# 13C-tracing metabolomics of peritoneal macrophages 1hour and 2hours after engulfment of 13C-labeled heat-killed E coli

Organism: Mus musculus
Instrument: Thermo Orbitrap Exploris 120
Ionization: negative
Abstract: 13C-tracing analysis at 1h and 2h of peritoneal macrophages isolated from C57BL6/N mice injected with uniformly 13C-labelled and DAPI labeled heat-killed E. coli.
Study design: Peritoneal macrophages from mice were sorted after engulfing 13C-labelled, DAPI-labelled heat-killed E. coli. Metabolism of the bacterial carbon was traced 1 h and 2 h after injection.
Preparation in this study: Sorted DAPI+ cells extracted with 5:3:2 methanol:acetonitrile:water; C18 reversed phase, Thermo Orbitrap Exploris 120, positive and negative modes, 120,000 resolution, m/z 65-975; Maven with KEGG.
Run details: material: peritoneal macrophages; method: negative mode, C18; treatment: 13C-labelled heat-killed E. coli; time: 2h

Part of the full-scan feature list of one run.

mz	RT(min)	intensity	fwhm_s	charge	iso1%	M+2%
396.296	2.98	9.3e4	7	-	-	-
705.981	2.98	8.9e4	3	-	-	-
242.176	2.99	1.4e5	2	-	-	-
849.643	2.99	1.1e5	10	-	-	-
505.375	2.99	1.0e5	4	-	-	-
734.436	2.99	9.6e4	2	-	-	-
715.423	2.99	7.4e4	2	-	-	-
573.485	2.99	3.0e5	8	-	-	-
367.246	2.99	2.8e5	7	-	-	-
682.591	2.99	1.1e5	8	-	-	-
135.902	2.99	9.8e4	6	-	-	-
765.527	2.99	7.7e4	3	-	-	-
509.342	3.00	2.3e5	4	-	-	-
202.970	3.00	1.9e5	18	-	-	-
97.328	3.00	1.1e5	1	-	-	-
112.015	3.00	1.0e5	10	-	-	-
365.237	3.00	1.0e5	2	-	-	-
762.585	3.00	8.5e4	2	-	-	-
365.227	3.00	7.5e4	4	-	-	-
134.891	3.00	1.3e5	8	-	-	-
692.471	3.00	1.2e5	3	-	-	-
151.874	3.00	7.7e4	2	-	-	-
526.378	3.00	6.8e4	2	-	-	-
72.993	3.00	1.3e5	2	-	-	-
781.571	3.00	1.2e5	5	-	-	-
657.460	3.00	1.1e5	5	-	-	-
161.914	3.00	9.7e4	4	-	-	-
117.930	3.00	8.2e4	4	-	-	-
343.164	3.00	7.9e4	3	-	-	-
469.309	3.01	2.4e5	1	-	-	-
574.478	3.01	2.1e5	7	-	-	-
899.602	3.01	1.8e5	4	1	61	-
148.994	3.01	9.7e4	3	-	-	-
365.297	3.01	8.2e4	2	-	-	-
65.059	3.01	3.2e5	3	-	-	-
561.438	3.01	2.3e5	4	1	42	-
876.506	3.01	1.0e5	6	-	-	-
484.331	3.01	9.7e4	4	-	-	-
613.560	3.01	9.4e4	3	-	-	-
702.508	3.01	7.6e4	2	-	-	-
421.156	3.01	6.9e4	2	-	-	-
271.287	3.02	6.6e5	2	-	-	-
417.341	3.02	6.3e5	3	1	22	-
369.268	3.02	6.3e5	5	-	-	-
511.473	3.02	5.0e5	2	1	33	-
269.280	3.02	2.4e5	2	-	-	-
661.376	3.02	1.9e5	1	-	-	-
435.164	3.02	1.7e5	30	-	-	-
601.582	3.02	1.6e5	2	-	-	-
313.192	3.02	2.4e5	2	-	-	-
495.318	3.02	2.3e5	2	1	27	-
344.170	3.02	2.3e5	3	-	-	-
422.150	3.02	1.6e5	15	-	-	-
301.239	3.02	1.5e5	2	-	-	-
160.868	3.02	1.2e5	3	-	-	-
423.145	3.02	1.2e5	8	-	-	-
349.073	3.02	1.1e5	4	-	-	-
103.040	3.02	8.3e4	2	-	-	-
729.626	3.03	5.9e5	3	1	61	-
481.116	3.03	1.2e5	5	-	-	-
65.170	3.03	9.3e4	2	-	-	-
793.558	3.03	8.4e4	4	-	-	-
686.468	3.03	7.2e4	2	-	-	-
365.278	3.03	5.3e5	5	-	-	-
84.009	3.03	4.7e5	37	-	-	-
886.553	3.03	8.6e4	3	-	-	-
700.485	3.03	8.4e4	4	-	-	-
663.506	3.03	6.8e4	2	-	-	-
661.359	3.03	6.7e4	3	-	-	-
481.331	3.04	6.7e5	78	-	-	-
157.863	3.04	1.6e5	16	-	-	-
160.911	3.04	1.5e5	4	-	-	-
778.554	3.04	1.5e5	19	-	-	-
647.466	3.04	1.0e5	2	-	-	-
546.240	3.04	1.0e5	3	-	-	-
305.216	3.04	8.6e4	4	-	-	-
575.248	3.04	8.3e4	3	-	-	-
97.328	3.04	9.7e4	7	-	-	-
365.250	3.05	5.7e5	8	-	-	-
125.900	3.05	1.1e5	6	-	-	-
501.230	3.05	8.3e4	4	-	-	-
159.942	3.05	7.4e4	4	-	-	-
347.094	3.05	6.5e5	53	-	-	-
365.279	3.05	5.4e5	7	-	-	-
154.869	3.05	1.9e5	3	-	-	-
816.532	3.05	1.5e5	11	-	-	-
91.816	3.05	1.2e5	2	-	-	-
582.404	3.05	1.0e5	3	-	-	-
727.548	3.05	1.0e5	6	-	-	-
168.989	3.05	9.9e4	3	-	-	-
127.841	3.05	8.2e4	46	-	-	-
601.355	3.06	4.2e5	12	-	-	-
167.837	3.06	1.9e5	4	-	-	-
714.508	3.06	1.6e5	4	-	-	-
114.949	3.06	1.4e5	4	-	-	-
734.436	3.06	1.3e5	13	-	-	-
505.206	3.06	1.2e5	10	-	-	-
680.477	3.06	1.2e5	4	-	-	-
737.494	3.06	1.1e5	10	-	-	-
419.169	3.06	1.1e5	4	-	-	-
445.248	3.06	9.9e4	3	-	-	-
740.519	3.06	9.6e4	2	-	-	-
588.359	3.06	9.5e4	2	-	-	-
439.284	3.06	9.3e4	3	-	-	-
275.049	3.06	9.2e4	2	-	-	-
317.225	3.06	6.7e5	2	-	-	-
799.551	3.06	2.0e5	2	1	46	-
687.980	3.06	1.3e5	3	-	-	-
538.378	3.06	1.1e5	3	-	-	-
682.547	3.06	1.1e5	2	-	-	-
363.327	3.06	1.0e5	3	-	-	-
740.500	3.06	8.9e4	7	-	-	-
343.164	3.06	8.4e4	1	-	-	-
753.548	3.06	8.4e4	5	-	-	-
425.071	3.06	6.8e4	2	-	-	-
365.251	3.07	5.6e5	9	-	-	-
377.237	3.07	3.2e5	2	-	-	-
756.644	3.07	1.4e5	2	-	-	-
268.059	3.07	1.2e5	5	-	-	-
869.610	3.07	1.1e5	3	-	-	-
501.248	3.07	1.0e5	8	-	-	-
306.201	3.07	1.0e5	3	-	-	-
151.874	3.07	9.3e4	2	-	-	-
319.222	3.07	2.2e5	3	-	-	-
896.587	3.07	2.1e5	5	1	62	60
127.341	3.07	1.8e5	4	-	-	-
665.317	3.07	1.7e5	24	-	-	-
518.281	3.07	1.4e5	11	-	-	-
755.641	3.07	1.4e5	2	-	-	-
818.548	3.07	1.3e5	19	-	-	-
407.060	3.07	1.3e5	7	-	-	-
575.248	3.07	1.2e5	6	-	-	-
650.521	3.07	1.1e5	8	-	-	-
521.334	3.07	1.1e5	2	-	-	-
630.370	3.07	1.0e5	4	-	-	-
445.256	3.07	8.0e4	3	-	-	-
733.434	3.08	2.4e5	5	-	-	-
112.999	3.08	1.3e5	4	-	-	-
564.250	3.08	1.2e5	2	-	-	-
91.816	3.08	9.9e4	2	-	-	-
538.397	3.08	8.8e4	2	-	-	-
202.075	3.08	8.4e4	2	-	-	-
343.181	3.08	7.6e4	3	-	-	-
525.357	3.08	7.6e4	4	-	-	-
395.239	3.08	9.1e4	9	-	-	-
377.086	3.08	8.7e4	3	-	-	-
277.058	3.08	8.6e4	3	-	-	-
514.369	3.09	8.9e4	2	-	-	-
681.544	3.09	1.5e5	2	-	-	-
402.142	3.09	1.4e5	27	-	-	-
185.075	3.09	1.2e5	3	-	-	-
298.156	3.09	1.2e5	7	-	-	-
844.644	3.09	1.2e5	14	-	-	-
116.933	3.09	8.7e4	2	-	-	-
147.019	3.09	7.8e4	2	-	-	-
255.088	3.09	7.4e4	3	-	-	-
134.897	3.09	2.0e5	3	-	-	-
715.423	3.09	1.2e5	6	-	-	-
782.498	3.09	9.0e4	5	-	-	-
337.018	3.09	6.8e4	2	-	-	-
790.539	3.10	1.6e5	4	-	-	-
127.341	3.10	1.4e5	2	-	-	-
657.455	3.10	1.0e5	2	-	-	-
369.268	3.10	5.7e5	2	-	-	-
276.058	3.10	3.5e5	47	-	-	-
767.520	3.10	1.5e5	11	-	-	-
160.038	3.10	1.3e5	27	-	-	-
493.188	3.10	1.1e5	7	-	-	-
685.965	3.10	9.5e4	4	-	-	-
623.215	3.10	8.0e4	1	-	-	-
75.284	3.11	2.6e5	19	-	-	-
367.246	3.11	2.5e5	4	-	-	-
511.334	3.11	1.5e5	6	-	-	-
651.516	3.11	1.1e5	3	-	-	-
513.303	3.11	1.1e5	11	-	-	-
148.994	3.11	1.0e5	4	-	-	-
782.568	3.11	9.2e4	2	-	-	-
768.511	3.11	9.0e4	4	-	-	-
116.934	3.11	8.2e4	2	-	-	-
275.059	3.11	8.2e4	4	-	-	-
514.358	3.11	4.1e5	51	-	-	-
343.177	3.11	2.3e5	14	-	-	-
307.195	3.11	1.3e5	9	-	-	-
705.479	3.11	1.0e5	2	-	-	-
381.240	3.11	8.7e4	6	-	-	-
439.283	3.11	8.4e4	2	-	-	-
72.607	3.11	7.4e4	6	-	-	-
660.381	3.12	1.5e5	11	-	-	-
816.532	3.12	1.4e5	5	-	-	-
700.486	3.12	1.4e5	2	-	-	-
159.943	3.12	8.5e4	1	-	-	-
681.480	3.12	8.1e4	2	-	-	-
307.264	3.12	3.5e5	3	-	-	-
367.246	3.12	2.3e5	2	-	-	-
327.180	3.12	9.4e4	5	-	-	-
618.484	3.12	7.7e4	4	-	-	-
336.966	3.12	6.9e4	4	-	-	-
365.290	3.13	1.2e5	8	-	-	-
341.169	3.13	1.1e5	2	-	-	-
829.571	3.13	1.1e5	3	-	-	-
313.165	3.13	9.0e4	6	-	-	-
168.989	3.13	8.8e4	3	-	-	-
445.256	3.13	7.9e4	5	-	-	-
661.358	3.13	6.5e4	4	-	-	-
343.241	3.13	8.5e4	2	-	-	-
591.343	3.13	7.1e4	3	-	-	-
123.902	3.14	2.8e5	12	-	-	-
680.477	3.14	9.7e4	3	-	-	-
752.612	3.14	8.2e4	2	-	-	-
846.636	3.14	7.5e4	3	-	-	-
768.552	3.14	6.9e4	3	-	-	-
369.268	3.14	5.1e5	4	-	-	-
393.278	3.14	2.1e5	2	-	-	-
134.897	3.14	2.0e5	3	-	-	-
160.868	3.14	1.1e5	15	-	-	-
687.579	3.14	9.0e4	3	-	-	-
597.351	3.14	7.6e4	2	-	-	-
371.138	3.14	6.9e4	2	-	-	-
367.256	3.14	4.1e5	3	-	-	-
734.498	3.14	7.9e4	3	-	-	-
343.181	3.14	7.5e4	3	-	-	-
75.009	3.14	7.5e4	2	-	-	-
397.163	3.14	7.3e4	3	-	-	-
93.001	3.14	6.8e4	2	-	-	-
603.352	3.15	1.9e5	14	-	-	-
351.087	3.15	9.3e4	3	-	-	-
582.403	3.15	7.9e4	5	-	-	-
677.448	3.15	7.4e4	4	-	-	-
177.913	3.15	3.8e5	39	-	-	-
91.317	3.15	2.4e5	3	-	-	-
349.073	3.15	1.1e5	9	-	-	-
121.016	3.15	1.1e5	4	-	-	-
630.370	3.15	9.7e4	3	-	-	-
147.019	3.15	9.4e4	4	-	-	-
311.981	3.15	9.1e4	2	-	-	-
395.275	3.15	9.0e4	3	-	-	-
144.041	3.15	8.7e4	2	-	-	-
425.071	3.16	9.2e4	5	-	-	-
772.530	3.16	8.3e4	5	-	-	-
650.306	3.16	8.2e4	5	-	-	-
197.077	3.16	6.4e4	2	-	-	-
375.286	3.16	7.4e4	4	-	-	-
515.362	3.16	6.5e4	3	-	-	-
740.518	3.17	1.4e5	4	-	-	-
876.506	3.17	1.1e5	2	-	-	-
753.547	3.17	1.1e5	3	-	-	-
703.599	3.17	9.3e4	3	-	-	-
521.219	3.17	8.4e4	5	-	-	-
389.297	3.17	1.5e5	3	-	-	-
97.328	3.17	1.0e5	5	-	-	-
411.288	3.17	9.7e4	5	-	-	-
101.024	3.17	9.5e4	9	-	-	-
685.463	3.17	8.8e4	9	-	-	-
457.275	3.17	8.6e4	2	-	-	-
92.928	3.18	5.8e5	17	-	-	-
345.174	3.18	1.1e5	16	-	-	-
255.088	3.18	1.0e5	4	-	-	-
712.988	3.18	1.2e5	3	2	74	-
169.834	3.18	1.1e5	5	-	-	-
538.397	3.18	1.1e5	3	-	-	-
396.296	3.18	8.8e4	5	-	-	-
736.530	3.18	8.4e4	3	-	-	-
599.543	3.18	7.6e4	1	-	-	-
538.378	3.18	7.5e4	2	-	-	-
389.326	3.18	1.8e5	3	-	-	-
248.582	3.18	1.5e5	6	-	-	-
402.145	3.18	9.2e4	2	-	-	-
941.612	3.18	9.1e4	5	-	-	-
337.018	3.18	7.7e4	3	-	-	-
830.586	3.18	7.2e4	2	-	-	-
604.355	3.18	6.7e4	2	-	-	-
365.279	3.19	4.5e5	6	-	-	-
369.268	3.19	4.2e5	3	-	-	-
65.260	3.19	2.2e5	52	-	-	-
351.231	3.19	1.6e5	14	-	-	-
417.172	3.19	1.6e5	16	-	-	-
147.959	3.19	1.3e5	11	-	-	-
91.816	3.19	9.0e4	5	-	-	-
222.125	3.19	7.5e4	2	-	-	-
383.257	3.19	1.2e5	6	-	-	-
411.234	3.19	9.1e4	6	-	-	-
423.145	3.20	1.1e5	13	-	-	-
564.251	3.20	8.0e4	2	-	-	-
367.247	3.20	2.2e5	5	-	-	-
365.284	3.20	1.9e5	5	-	-	-
365.237	3.20	1.2e5	4	-	-	-
631.365	3.20	8.2e4	3	-	-	-
618.484	3.20	7.4e4	2	-	-	-
673.481	3.20	7.3e4	9	-	-	-
276.054	3.21	5.3e5	38	-	-	-
420.153	3.21	3.8e5	20	-	-	-
91.317	3.21	2.1e5	2	-	-	-
602.357	3.21	1.5e5	7	-	-	-
470.261	3.21	1.5e5	33	-	-	-
705.572	3.21	1.4e5	8	-	-	-
825.565	3.21	1.3e5	4	-	-	-
293.175	3.21	1.3e5	6	-	-	-
112.015	3.21	1.1e5	5	-	-	-
125.900	3.21	7.9e4	4	-	-	-
755.549	3.21	7.0e4	4	-	-	-
782.498	3.21	9.7e4	7	-	-	-
489.264	3.21	8.1e4	3	-	-	-
116.933	3.21	7.7e4	2	-	-	-
173.046	3.21	7.5e4	2	-	-	-
775.548	3.22	1.2e5	4	-	-	-
336.966	3.22	1.1e5	4	-	-	-
446.171	3.22	1.0e5	7	-	-	-
565.245	3.22	9.4e4	4	-	-	-
573.323	3.22	1.6e5	11	-	-	-
439.301	3.22	1.4e5	6	-	-	-
365.290	3.22	1.1e5	3	-	-	-
791.403	3.22	1.1e5	8	-	-	-
248.973	3.23	2.1e5	19	-	-	-
201.957	3.23	1.8e5	5	-	-	-
804.570	3.23	1.2e5	9	-	-	-
83.025	3.23	1.1e5	4	-	-	-
306.196	3.23	1.1e5	5	-	-	-
703.600	3.23	1.1e5	3	-	-	-
824.647	3.23	1.0e5	4	-	-	-
144.041	3.23	9.9e4	2	-	-	-
178.067	3.23	8.9e4	3	-	-	-
615.359	3.23	6.9e4	3	-	-	-
229.067	3.23	6.7e4	2	-	-	-
592.337	3.23	6.3e4	2	-	-	-
365.249	3.23	4.7e5	6	-	-	-
509.337	3.23	3.8e5	31	-	-	-
596.348	3.23	2.1e5	5	-	-	-
723.479	3.23	1.6e5	6	2	123	-
127.341	3.23	1.6e5	5	-	-	-
511.334	3.23	1.6e5	15	-	-	-
185.075	3.23	1.4e5	3	-	-	-
161.914	3.23	1.1e5	7	-	-	-
471.274	3.23	1.0e5	13	-	-	-
329.153	3.23	7.2e4	4	-	-	-
367.246	3.23	2.5e5	4	-	-	-
479.118	3.23	2.4e5	12	-	-	-
341.168	3.23	1.4e5	3	-	-	-
669.299	3.23	1.2e5	10	-	-	-
187.098	3.23	1.2e5	19	-	-	-
712.988	3.23	1.0e5	3	-	-	-
65.482	3.23	9.4e4	18	-	-	-
780.471	3.23	7.5e4	2	-	-	-
202.075	3.23	7.2e4	2	-	-	-
422.150	3.24	2.6e5	6	-	-	-
685.965	3.24	1.1e5	3	-	-	-
525.357	3.24	9.8e4	4	-	-	-
166.994	3.24	8.5e4	3	-	-	-
682.591	3.24	7.4e4	2	-	-	-
647.306	3.24	4.0e5	40	-	-	-
389.292	3.24	2.5e5	12	-	-	-
725.493	3.24	1.9e5	5	-	-	-
418.344	3.24	1.1e5	7	-	-	-
125.900	3.24	1.1e5	7	-	-	-
453.271	3.24	8.9e4	4	-	-	-
762.584	3.24	8.6e4	3	-	-	-
375.301	3.24	8.0e4	1	-	-	-
725.996	3.24	7.5e4	4	-	-	-
114.020	3.24	7.5e4	7	-	-	-
433.167	3.25	3.6e5	15	-	-	-
699.477	3.25	1.8e5	5	2	71	-
714.508	3.25	1.2e5	7	-	-	-
773.533	3.25	1.1e5	7	-	-	-
736.988	3.25	1.0e5	4	-	-	-
661.358	3.25	9.0e4	2	-	-	-
103.040	3.25	7.9e4	7	-	-	-
313.165	3.25	9.1e4	5	-	-	-
168.989	3.26	9.8e4	3	-	-	-
269.249	3.26	4.6e5	3	-	-	-
91.317	3.26	2.3e5	4	-	-	-
417.322	3.26	1.9e5	2	-	-	-
365.237	3.26	1.3e5	5	-	-	-
741.527	3.26	1.2e5	3	-	-	-
799.553	3.26	1.2e5	4	-	-	-
445.256	3.26	8.2e4	5	-	-	-
375.286	3.26	7.9e4	2	-	-	-
311.981	3.26	7.9e4	4	-	-	-
648.308	3.27	1.8e5	4	-	-	-
127.341	3.27	1.7e5	3	-	-	-
599.544	3.27	1.1e5	2	-	-	-
337.018	3.27	9.3e4	4	-	-	-
343.181	3.27	8.8e4	3	-	-	-
112.015	3.27	1.2e5	8	-	-	-
736.486	3.27	1.1e5	7	-	-	-
871.691	3.27	9.4e4	5	-	-	-
420.153	3.27	3.7e5	24	-	-	-
740.520	3.27	2.6e5	4	-	-	-
837.548	3.27	1.2e5	11	-	-	-
538.397	3.27	1.0e5	9	-	-	-
657.458	3.27	9.8e4	5	-	-	-
445.247	3.27	9.3e4	1	-	-	-
510.340	3.27	9.2e4	4	-	-	-
521.219	3.27	8.5e4	5	-	-	-
151.874	3.28	9.3e4	2	-	-	-
281.249	3.28	8.0e4	2	-	-	-
365.249	3.28	4.8e5	26	-	-	-
724.520	3.28	2.2e5	28	-	-	-
481.115	3.28	1.3e5	4	-	-	-
687.981	3.28	1.2e5	4	-	-	-
509.322	3.28	1.1e5	6	-	-	-
91.816	3.28	9.7e4	27	-	-	-
